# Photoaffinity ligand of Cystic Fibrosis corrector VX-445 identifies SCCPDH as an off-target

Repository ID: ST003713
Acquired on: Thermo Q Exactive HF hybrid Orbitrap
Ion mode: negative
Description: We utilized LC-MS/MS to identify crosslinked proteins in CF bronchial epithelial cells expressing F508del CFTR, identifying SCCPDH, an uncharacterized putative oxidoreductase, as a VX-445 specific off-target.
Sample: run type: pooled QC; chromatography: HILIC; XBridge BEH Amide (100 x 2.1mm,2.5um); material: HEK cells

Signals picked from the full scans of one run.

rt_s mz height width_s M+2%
326 468.801 8.4e4 4 -
326 801.154 6.0e4 6 -
326 845.134 4.4e4 4 -
326 760.172 4.3e4 7 -
326 1012.057 3.5e4 6 -
326 927.594 2.0e5 7 33
326 845.631 7.4e4 7 -
326 759.173 4.0e4 6 -
326 358.851 2.6e4 9 -
326 112.985 1.8e5 2 -
326 969.575 1.6e5 7 -
326 888.611 7.7e4 7 -
327 803.153 4.2e4 5 -
327 927.097 3.2e4 6 -
327 886.115 6.4e4 7 -
327 961.588 2.7e4 3 -
328 1003.569 3.0e4 3 -
328 920.607 3.0e4 2 -
328 792.666 2.1e4 3 -
329 835.646 2.8e4 3 40
329 793.665 2.8e4 7 -
329 877.627 2.7e4 3 -
329 751.684 2.2e4 3 -
329 962.587 2.2e4 3 -
329 834.647 2.2e4 6 -
330 700.717 3.3e4 4 56
331 616.755 4.1e4 4 -
331 399.928 3.1e4 4 -
331 784.679 2.8e4 4 -
331 483.889 2.5e4 4 -
331 567.851 2.4e4 3 -
331 232.005 9.5e4 5 -
331 532.793 5.9e4 4 -
331 448.831 6.0e4 5 32
332 442.813 3.2e4 16 -
332 289.102 7.4e4 4 -
332 280.908 5.7e4 6 -
332 364.870 7.0e4 6 -
332 216.031 4.1e4 5 -
333 333.092 3.1e4 4 -
333 328.107 2.2e4 4 -
333 196.947 2.9e4 7 -
334 152.986 4.2e4 4 -
334 348.896 2.8e4 4 -
334 426.839 2.5e4 5 -
334 264.935 2.6e4 4 -
334 432.857 2.1e4 5 -
335 157.011 2.5e4 4 -
335 180.973 2.1e4 4 -
335 129.975 2.5e4 4 -
335 167.020 7.7e4 3 -
336 293.049 2.4e4 3 -
337 208.072 2.6e4 32 -
337 113.024 2.3e4 7 -
337 128.035 4.7e4 6 -
337 119.034 2.7e4 8 -
337 310.115 2.9e4 6 -
337 299.121 2.2e4 4 -
337 469.283 2.3e4 3 -
338 187.072 1.2e5 4 -
338 203.067 5.9e4 4 -
338 623.472 2.2e4 4 -
338 187.108 4.2e4 4 -
338 266.088 4.1e4 5 -
338 206.103 1.0e5 4 -
338 555.484 6.9e4 3 -
338 174.040 2.7e4 4 -
339 132.029 9.9e4 3 -
339 173.056 5.0e4 4 -
339 473.245 3.8e4 4 -
339 147.029 2.8e4 4 -
339 243.062 2.2e4 4 -
339 285.073 8.1e4 5 -
339 175.035 7.8e4 4 -
339 385.322 6.8e4 3 -
339 146.082 4.3e4 4 -
339 275.089 3.1e4 4 -
339 154.965 2.5e4 3 -
339 378.098 2.1e4 4 -
339 216.163 1.5e5 4 -
339 197.149 2.5e4 3 -
340 101.024 3.8e4 6 -
340 283.147 3.0e4 6 -
341 71.014 3.0e4 17 -
341 256.059 2.4e4 6 -
341 325.065 2.4e4 6 -
342 269.088 9.0e4 4 -
342 188.998 2.4e4 31 -
342 134.865 5.8e4 20 -
342 106.041 5.0e4 1 -
342 136.862 5.2e4 19 -
343 132.867 1.8e5 19 -
343 134.864 9.7e4 19 -
345 289.102 3.8e4 6 -
346 215.033 1.8e5 17 -
346 217.030 5.8e4 17 -
346 160.841 2.5e4 1 -
346 102.957 3.1e4 14 -
347 394.891 2.8e4 9 -
347 242.052 2.7e4 16 -
347 102.949 2.1e4 18 -
347 225.061 5.5e4 22 -
347 293.049 3.1e4 17 -
348 190.928 1.5e5 24 -
348 326.904 3.3e4 9 -
349 146.938 7.8e4 28 -
349 123.901 2.1e4 29 -
349 258.916 2.3e4 9 -
350 174.956 4.3e4 16 -
351 316.948 2.6e4 12 -
352 262.002 4.2e4 8 -
354 144.991 3.9e4 20 -
354 270.052 5.0e4 7 -
355 146.965 4.5e4 11 -
355 116.928 3.8e4 21 -
355 264.028 3.0e4 5 -
356 401.005 2.3e4 31 -
356 209.004 2.5e4 28 -
356 231.932 9.9e4 7 -
356 130.992 2.6e4 28 -
356 291.007 3.8e4 30 -
356 187.941 2.6e4 6 -
356 351.009 2.4e4 31 -
357 170.987 3.5e4 28 -
357 323.014 3.4e4 31 -
357 355.020 2.9e4 30 -
357 226.995 2.7e4 29 -
357 92.996 5.9e4 27 -
357 96.970 5.7e4 27 -
357 399.097 3.9e4 3 -
357 238.025 3.8e4 5 -
357 259.001 3.6e4 30 -
357 152.996 2.9e4 27 -
357 405.105 2.8e4 4 -
357 300.026 2.8e4 5 -
357 176.998 2.5e4 26 -
357 265.044 4.8e4 3 -
357 154.947 2.3e4 4 -
358 241.010 3.4e4 27 -
358 308.998 3.0e4 31 -
358 146.987 2.4e4 27 -
358 360.130 4.0e4 4 -
358 357.089 2.7e4 5 -
358 319.002 2.4e4 30 -
358 84.009 2.2e4 30 -
358 341.004 3.3e4 32 -
358 276.991 2.2e4 29 -
358 172.957 5.6e4 4 -
358 451.110 3.9e4 4 -
358 519.098 3.6e4 3 -
358 273.017 3.1e4 27 -
359 316.042 1.4e5 4 -
359 157.011 4.0e4 3 -
359 179.056 1.9e5 22 -
359 129.975 5.2e4 3 -
359 587.086 2.5e4 2 -
359 270.036 2.4e4 4 -
359 358.995 2.1e4 29 -
359 124.121 2.0e5 9 -
359 116.071 1.4e5 9 -
359 384.029 1.3e5 2 -
359 161.045 2.3e4 3 -
359 655.074 2.2e4 2 -
359 452.017 9.9e4 2 -
359 184.059 9.0e4 3 -
359 406.011 2.8e4 2 -
359 487.020 2.1e4 15 -
359 437.023 2.1e4 31 -
359 473.999 2.1e4 2 -
360 192.109 1.2e5 4 -
360 520.004 7.0e4 3 -
360 328.084 2.7e4 3 -
360 523.997 2.3e4 3 -
360 388.022 2.2e4 3 -
360 587.992 5.1e4 3 -
360 655.980 4.2e4 3 -
360 532.047 3.6e4 3 -
360 464.059 2.8e4 4 -
360 396.072 2.6e4 3 -
360 600.035 3.4e4 3 -
360 659.973 2.4e4 3 -
360 723.968 4.4e4 3 -
360 791.956 2.4e4 3 -
360 591.985 2.2e4 3 -
361 736.011 3.3e4 3 -
361 668.023 3.0e4 3 -
361 803.999 3.0e4 3 -
361 798.430 3.5e4 3 -
362 696.449 2.4e4 3 -
362 968.399 3.3e4 2 -
362 832.425 3.1e4 3 -
362 934.406 2.4e4 3 -
362 760.411 2.2e4 3 -
362 900.412 4.2e4 2 -
362 730.443 3.7e4 3 -
362 764.437 3.1e4 3 -
362 794.404 2.7e4 4 -
362 866.418 3.3e4 3 -
362 862.391 2.5e4 4 -
363 89.024 2.3e5 3 -
